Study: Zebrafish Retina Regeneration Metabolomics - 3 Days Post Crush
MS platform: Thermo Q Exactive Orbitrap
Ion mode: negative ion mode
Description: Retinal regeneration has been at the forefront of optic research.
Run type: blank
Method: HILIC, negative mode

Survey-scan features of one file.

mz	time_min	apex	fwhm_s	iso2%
124.040	10.74	3.3e4	148	-
147.946	10.74	2.2e4	20	-
176.950	10.74	2.1e4	21	-
333.859	10.74	1.8e4	13	-
119.024	10.76	1.1e5	266	-
255.881	10.76	5.6e4	124	-
150.067	10.76	4.5e4	318	-
272.941	10.76	3.7e4	93	-
204.929	10.76	2.7e4	72	-
428.933	10.76	2.4e4	17	-
202.029	10.76	2.1e4	10	-
130.040	10.78	1.3e5	251	-
220.960	10.78	7.2e4	136	-
212.929	10.78	2.6e4	9	-
127.996	10.78	2.6e4	15	-
412.897	10.78	2.4e4	27	-
194.910	10.79	3.7e4	15	-
128.017	10.79	2.7e4	44	-
202.904	10.79	1.9e4	17	-
168.043	10.81	9.3e4	85	-
192.958	10.81	3.8e4	25	-
274.892	10.81	3.7e4	158	-
204.904	10.81	3.0e4	50	-
159.067	10.81	2.4e4	19	-
239.973	10.81	2.2e4	13	-
102.055	10.81	2.1e4	10	-
104.024	10.83	2.2e5	6	-
99.925	10.83	1.8e5	17	-
83.024	10.83	1.2e5	296	-
93.008	10.83	5.9e4	217	-
159.893	10.83	5.0e4	6	-
122.043	10.83	2.7e4	70	-
115.029	10.83	2.7e4	18	-
164.046	10.83	2.0e4	12	-
207.114	10.83	1.8e4	6	-
155.065	10.85	2.3e4	14	-
398.983	10.86	1.0e5	81	-
351.869	10.86	2.7e4	20	-
176.960	10.86	2.3e4	14	-
116.021	10.86	2.2e4	6	-
